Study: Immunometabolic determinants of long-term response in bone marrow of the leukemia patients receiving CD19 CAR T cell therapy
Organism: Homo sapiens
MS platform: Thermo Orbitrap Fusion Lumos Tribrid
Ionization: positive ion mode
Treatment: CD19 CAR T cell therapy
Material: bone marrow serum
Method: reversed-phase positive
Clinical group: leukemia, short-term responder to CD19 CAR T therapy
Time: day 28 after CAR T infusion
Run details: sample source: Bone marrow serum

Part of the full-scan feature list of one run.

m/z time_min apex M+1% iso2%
371.1013 0.04 1.9e7 29 17
113.9637 0.04 1.9e7 2 -
355.0700 0.04 6.7e6 24 -
113.9637 0.09 7.6e6 - -
139.9822 0.26 2.9e7 - -
139.9822 0.72 2.6e7 - -
125.9863 0.81 9.3e6 - -
110.0087 0.84 3.9e7 3 14
128.0192 0.85 4.4e7 3 15
151.0353 0.85 2.1e7 3 15
371.1012 0.85 1.7e7 - -
125.9863 0.86 1.2e7 3 -
110.0087 0.88 3.8e7 - -
147.1128 0.88 9.0e6 6 -
272.9445 0.91 6.5e6 15 16
226.9517 0.99 3.2e8 3 1
770.8507 0.99 1.1e8 14 4
838.8377 0.99 1.1e8 13 5
906.8252 0.99 6.6e7 17 5
158.9641 0.99 6.4e7 2 -
974.8127 0.99 4.3e7 15 4
668.8701 0.99 3.7e7 11 -
736.8574 0.99 3.5e7 14 -
804.8446 0.99 3.3e7 12 -
242.9255 0.99 3.2e7 - -
872.8317 0.99 2.7e7 13 -
1042.7998 0.99 2.5e7 17 -
600.8827 0.99 2.4e7 10 -
940.8189 0.99 2.3e7 15 -
710.8505 0.99 1.9e7 22 -
676.8570 0.99 1.9e7 18 -
778.8377 0.99 1.8e7 21 -
1008.8060 0.99 1.7e7 16 -
812.8315 0.99 1.6e7 22 -
846.8248 0.99 1.6e7 25 -
642.8631 0.99 1.5e7 15 -
1110.7870 0.99 1.4e7 22 -
914.8120 0.99 1.2e7 28 -
608.8704 0.99 1.1e7 18 -
1076.7931 0.99 1.1e7 17 -
771.3527 0.99 9.9e6 - -
982.7999 0.99 9.5e6 21 -
737.3591 0.99 9.2e6 51 -
1178.7737 0.99 8.7e6 22 -
839.3397 0.99 8.7e6 160 -
805.3464 0.99 8.4e6 49 -
669.3717 0.99 8.3e6 50 -
1144.7801 0.99 8.1e6 19 -
703.3654 0.99 8.1e6 - -
1050.7864 0.99 7.4e6 32 -
907.3269 0.99 7.1e6 155 -
941.3208 0.99 7.0e6 - -
169.0947 0.99 6.8e6 - -
191.0768 0.99 6.2e6 - -
975.3142 0.99 6.1e6 107 -
1084.7805 0.99 6.1e6 34 -
430.9138 1.00 1.5e8 6 2
702.8634 1.00 1.4e8 12 3
634.8762 1.00 1.3e8 10 3
566.8887 1.00 1.1e8 9 4
498.9014 1.00 1.0e8 8 3
362.9265 1.00 8.7e7 6 2
446.8878 1.00 2.2e7 6 8
294.9392 1.00 2.0e7 - -
744.8448 1.00 1.9e7 20 -
718.8374 1.00 1.9e7 15 7
786.8246 1.00 1.8e7 16 9
880.8188 1.00 1.6e7 18 -
650.8502 1.00 1.6e7 17 -
582.8626 1.00 1.4e7 9 11
378.9003 1.00 1.4e7 - -
922.7991 1.00 1.3e7 17 10
854.8118 1.00 1.3e7 24 11
514.8751 1.00 1.3e7 10 -
948.8062 1.00 1.1e7 24 -
873.3336 1.00 9.2e6 - -
1016.7937 1.00 7.6e6 31 -
635.3779 1.00 7.4e6 - -
990.7863 1.00 7.2e6 24 12
697.8493 1.01 9.7e6 - -
901.8110 1.01 7.4e6 - -
867.8172 1.01 7.2e6 - -
935.8046 1.01 6.2e6 - -
692.8346 1.01 4.1e7 - -
624.8474 1.01 3.9e7 - -
420.8852 1.01 3.9e7 - -
760.8220 1.01 3.9e7 - -
828.8092 1.01 2.6e7 - -
352.8976 1.01 2.1e7 - -
896.7961 1.01 1.8e7 - -
964.7834 1.01 1.1e7 - -
658.8409 1.01 7.1e6 - -
216.9228 1.02 5.6e7 - -
175.1191 1.02 2.6e7 6 -
191.0403 1.03 4.7e7 5 -
169.0583 1.03 3.3e7 - -
206.8939 1.03 1.0e7 - -
156.0768 1.03 6.2e6 - -
208.8909 1.03 6.0e6 - -
147.0764 1.04 4.0e7 - -
130.0498 1.04 3.3e7 - -
162.1123 1.06 2.3e8 8 -
114.0660 1.06 3.6e7 3 -
203.0523 1.07 2.6e8 7 1
258.1096 1.07 2.5e7 9 1
383.1153 1.07 1.9e7 14 3
261.0108 1.07 6.2e6 8 31
136.0479 1.07 6.1e6 5 -
280.0915 1.08 7.9e6 8 -
118.0860 1.10 4.5e7 6 -
132.0766 1.11 2.1e7 5 1
146.1175 1.12 1.2e7 8 -
138.0538 1.14 1.1e7 6 -
116.0706 1.15 1.6e8 0 -
117.0737 1.15 9.1e6 2 -
187.0578 1.17 9.1e6 6 -
371.1010 1.19 2.0e7 31 18
355.0699 1.19 6.0e6 27 16
144.1019 1.22 6.1e7 8 -
160.1331 1.28 6.0e6 - -
160.1332 1.31 9.3e6 8 -
126.1364 1.36 8.1e8 0 1
127.1393 1.36 4.5e7 2 1
125.1307 1.36 1.5e7 - -
148.1184 1.36 8.8e6 5 -
118.0862 1.37 7.3e7 7 1
130.0862 1.44 1.0e7 6 -
192.1595 1.44 7.2e6 8 -
126.1366 1.46 3.4e7 - -
204.1230 1.48 1.9e7 9 -
169.0357 1.49 3.3e8 5 1
130.0862 1.49 2.0e7 6 -
337.0641 1.49 1.0e7 - -
137.0458 1.50 9.5e7 6 -
150.0583 1.50 7.2e7 6 4
133.0317 1.50 2.3e7 - -
123.0553 1.50 6.9e6 - -
146.0270 1.50 6.5e6 6 -
315.0192 1.51 2.7e7 12 6
170.9767 1.52 7.7e6 3 14
202.1801 1.56 1.3e7 11 -
219.0414 1.57 2.5e7 7 2
214.0859 1.57 6.6e6 8 -
287.6510 1.58 8.7e6 25 -
153.0407 1.61 1.9e7 5 -
215.0162 1.61 8.2e6 6 2
182.0812 1.66 2.4e8 10 1
136.0757 1.66 7.3e7 9 -
165.0546 1.66 6.9e7 10 -
123.0440 1.66 3.0e7 7 -
130.0498 1.66 2.0e7 6 -
147.0441 1.66 1.8e7 10 -
119.0491 1.66 1.6e7 9 -
153.0407 1.69 4.4e7 5 -
307.0381 1.80 1.6e7 10 7
137.0458 1.84 7.7e6 5 -
132.1019 1.87 1.0e8 7 -
152.0567 2.01 1.4e7 5 -
226.0936 2.02 1.9e7 9 1
132.1019 2.07 1.3e8 0 -
133.1050 2.07 8.8e6 2 -
139.9822 2.48 2.7e7 - -
158.9613 2.85 6.1e6 - -
116.9661 3.44 6.7e6 - -
116.9661 3.62 7.0e6 - -
116.9662 3.65 6.2e6 - -
116.9661 3.82 7.1e6 - -
120.0809 4.16 6.5e7 - -
167.0895 4.18 2.1e8 9 -
121.0841 4.18 1.3e8 0 -
166.0865 4.18 1.2e8 - -
120.0808 4.18 7.6e7 2 13
116.9662 4.30 8.1e6 - -
116.9662 4.35 8.1e6 - -
116.9663 4.37 7.3e6 - -
116.9661 4.53 9.0e6 - -
355.0700 4.61 6.6e6 - -
371.1012 4.62 2.1e7 31 17
116.9661 4.72 9.0e6 - -
116.9661 4.83 7.9e6 - -
139.9822 5.07 3.2e7 - -
232.1545 5.54 6.3e6 11 -
181.0721 5.56 1.9e7 7 -
188.0706 5.76 3.9e8 12 1
205.0970 5.76 2.2e8 12 -
146.0599 5.76 3.3e7 9 -
144.0807 5.76 2.2e7 10 -
118.0650 5.76 1.6e7 7 -
159.0915 5.76 1.3e7 11 -
132.0806 5.76 9.4e6 9 -
170.0599 5.76 9.2e6 12 -
185.1286 5.80 9.1e6 10 -
181.0721 5.85 5.8e7 7 -
710.0779 6.01 6.6e6 - -
828.0890 6.01 6.5e6 77 -
709.9348 6.01 6.1e6 - -
453.2457 6.05 3.7e7 50 -
114.0913 6.13 1.4e7 6 -
316.2120 6.14 1.1e7 16 -
130.1590 6.15 8.0e6 9 -
291.1453 6.23 2.8e8 14 1
572.7123 6.24 2.4e7 5 -
573.1129 6.24 1.3e7 - -
715.3874 6.24 8.1e6 139 -
572.9125 6.25 2.2e7 2 -
572.5117 6.25 1.4e7 16 -
715.6381 6.25 1.3e7 55 -
879.9452 6.25 1.0e7 11 -
573.3130 6.25 6.5e6 - -
704.1582 6.26 1.6e7 3 -
703.9578 6.26 1.6e7 9 -
704.3585 6.26 1.2e7 - -
879.6945 6.26 9.3e6 82 -
704.5589 6.26 8.1e6 - -
703.7573 6.26 7.8e6 45 -
195.0878 6.28 2.1e8 8 -
539.2698 6.29 1.5e7 51 -
603.7913 6.32 2.7e8 63 -
675.8175 6.33 5.1e7 73 -
510.7590 6.34 8.1e7 54 -
632.3018 6.34 3.1e7 66 -
768.8495 6.35 9.6e6 78 -
235.1809 6.40 4.8e9 15 1
733.3312 6.40 3.4e8 73 -
489.2232 6.40 1.4e7 82 -
503.8623 6.40 9.2e6 54 -
744.3216 6.40 8.6e6 91 -
501.8722 6.40 8.3e6 66 -
940.7266 6.40 7.6e6 - -
257.1623 6.40 7.1e6 - -
178.2873 6.41 1.3e7 - -
491.3355 6.41 6.1e6 28 -
808.8327 6.51 3.6e7 78 -
430.0915 6.56 9.4e6 16 -
702.5115 6.58 2.0e7 64 -
702.3448 6.58 1.9e7 96 -
842.8121 6.58 1.3e7 7 -
843.0123 6.58 1.0e7 4 -
842.6117 6.58 1.0e7 20 -
702.1778 6.58 7.5e6 43 -
843.2129 6.58 6.8e6 - -
313.1549 6.67 6.0e7 19 2
240.1807 6.70 6.8e6 10 -
264.1595 6.71 8.0e6 - -
655.2809 6.75 1.2e7 63 -
761.3823 6.88 7.1e6 37 11
663.2678 7.04 1.1e7 67 -
698.7866 7.10 1.5e8 71 -
1396.5626 7.10 1.5e7 69 30
717.7597 7.10 1.3e7 68 -
709.7755 7.10 1.2e7 71 -
725.2423 7.10 7.3e6 140 -
619.7517 7.23 2.3e7 67 -
1238.4950 7.23 1.2e7 65 28
108.0442 7.24 6.8e6 11 -
254.0602 7.25 2.1e9 10 4
276.0413 7.25 1.1e8 11 4
186.2217 7.25 5.2e7 13 -
529.0935 7.25 1.8e7 29 10
156.0110 7.25 1.3e7 7 5
399.5589 7.25 1.3e7 42 -
190.0975 7.25 1.2e7 12 -
160.0869 7.25 9.4e6 13 -
569.0387 7.25 7.6e6 29 17
366.0718 7.27 9.2e6 16 -
589.3019 7.29 1.1e7 41 10
202.2165 7.33 9.4e6 14 -
384.0827 7.37 2.4e8 18 4
200.0377 7.37 3.7e7 8 8
138.0550 7.37 1.4e7 - -
163.1329 7.38 6.7e6 - -
296.0703 7.39 1.5e8 13 4
354.0720 7.45 1.1e7 - -
934.1995 7.46 1.8e7 - -
882.2998 7.46 1.8e7 7 -
992.4615 7.46 1.7e7 - -
992.5243 7.46 1.7e7 - -
794.2212 7.46 1.6e7 - -
882.4675 7.46 1.5e7 - -
836.0215 7.46 1.5e7 - -
794.2711 7.46 1.5e7 - -
934.0821 7.46 1.5e7 - -
836.0743 7.46 1.5e7 - -
882.3549 7.46 1.4e7 - -
794.1212 7.46 1.4e7 - -
934.1411 7.46 1.4e7 - -
756.5443 7.46 1.3e7 - -
992.3985 7.46 1.2e7 - -
794.0709 7.46 1.2e7 - -
882.5785 7.46 9.9e6 - -
835.8106 7.46 9.9e6 - -
794.3710 7.46 9.7e6 - -
794.4715 7.46 9.6e6 - -
756.4012 7.46 9.3e6 - -
1058.4912 7.46 8.8e6 - -
794.0212 7.46 8.7e6 - -
934.4358 7.46 7.7e6 - -
933.9628 7.46 7.6e6 - -
836.1790 7.46 7.4e6 - -
934.4954 7.46 7.2e6 - -
934.5532 7.46 7.0e6 - -
836.2860 7.46 6.7e6 - -
1058.4256 7.46 6.4e6 126 -
1058.8929 7.46 6.2e6 - -
992.9012 7.46 6.0e6 - -
835.9163 7.47 2.1e7 - -
882.4111 7.47 1.9e7 - -
794.1710 7.47 1.6e7 - -
934.3769 7.47 1.6e7 - -
934.2583 7.47 1.6e7 - -
934.3173 7.47 1.5e7 - -
992.5871 7.47 1.5e7 - -
882.2446 7.47 1.5e7 - -
835.9690 7.47 1.4e7 - -
794.3212 7.47 1.2e7 - -
835.8635 7.47 1.1e7 - -
882.1883 7.47 1.1e7 114 -
836.1272 7.47 1.1e7 - -
756.4490 7.47 9.5e6 - -
1058.6261 7.47 9.5e6 - -
934.0232 7.47 8.1e6 - -
1058.5586 7.47 7.5e6 - -
992.6496 7.47 7.2e6 - -
992.3365 7.47 7.2e6 - -
882.6890 7.47 6.9e6 - -
756.3532 7.47 6.9e6 74 -
794.4208 7.47 6.6e6 - -
722.1562 7.47 6.3e6 - -
178.2873 7.47 6.0e6 - -
992.7122 7.48 1.1e7 - -
756.4963 7.48 8.2e6 - -
527.2045 7.51 1.0e7 57 -
829.6975 7.52 2.6e7 - -
829.8227 7.52 2.5e7 - -
829.9479 7.52 1.8e7 - -
829.5722 7.52 1.7e7 68 -
948.2247 7.52 1.7e7 - -
737.7321 7.52 1.6e7 - -
948.0811 7.52 1.5e7 - -
737.5095 7.52 1.3e7 115 -
829.4469 7.52 9.4e6 18 -
663.9592 7.52 7.6e6 - -
664.1598 7.52 7.6e6 - -
663.8592 7.52 6.7e6 47 -
737.3980 7.52 6.5e6 - -
737.6208 7.53 1.9e7 - -
948.3675 7.53 1.3e7 - -
947.9379 7.53 1.2e7 - -
737.9548 7.53 1.1e7 - -
948.5106 7.53 9.3e6 - -
664.0595 7.53 9.2e6 - -
830.1984 7.53 7.7e6 - -
947.7945 7.53 7.2e6 45 -
738.0662 7.53 6.8e6 - -
1347.0717 7.54 7.5e6 - -
1047.3921 7.54 7.0e6 293 -
1347.2148 7.54 6.4e6 - -
1178.5646 7.55 2.5e7 - -
1178.6897 7.55 2.5e7 - -
1178.4395 7.55 2.3e7 13 -
1178.3145 7.55 1.6e7 134 -
1178.9405 7.55 1.5e7 - -
1047.6142 7.55 1.3e7 100 -
1047.5023 7.55 1.3e7 138 -
1346.9296 7.55 1.0e7 - -
1178.1891 7.55 1.0e7 65 -
1346.6436 7.55 9.3e6 - -
1346.7861 7.55 8.8e6 - -
1179.0651 7.55 8.5e6 - -
1214.9514 7.56 3.7e7 - -
1215.0765 7.56 3.7e7 - -
1214.8261 7.56 3.2e7 14 -
1215.3268 7.56 2.3e7 - -
1214.7009 7.56 2.0e7 142 -
1215.4521 7.56 1.7e7 - -
1214.5751 7.56 1.5e7 69 -
1080.0688 7.56 1.3e7 - -
1079.9575 7.56 1.1e7 - -
1388.5145 7.56 1.0e7 - -
1388.2272 7.56 1.0e7 22 -
1080.4039 7.56 1.0e7 - -
1388.3706 7.56 9.8e6 - -
1080.2921 7.56 9.7e6 - -
1079.8464 7.56 9.2e6 166 -
1388.6578 7.56 8.5e6 - -
1388.0848 7.56 6.8e6 37 -
1388.8010 7.57 7.1e6 - -
439.1885 7.73 9.8e6 55 -
1115.1815 7.77 1.1e7 - -
1274.9219 7.77 7.9e6 - -
1274.3491 7.78 1.8e7 18 -
1274.4912 7.78 1.5e7 6 -
1274.2051 7.78 1.3e7 30 -
1274.6352 7.78 1.3e7 - -
1115.4315 7.78 1.3e7 - -
1115.3067 7.78 1.2e7 - -
1274.7778 7.78 1.1e7 - -
1115.0562 7.78 7.4e6 102 -
1274.0623 7.78 7.2e6 64 -
1104.4394 7.83 1.7e7 - -
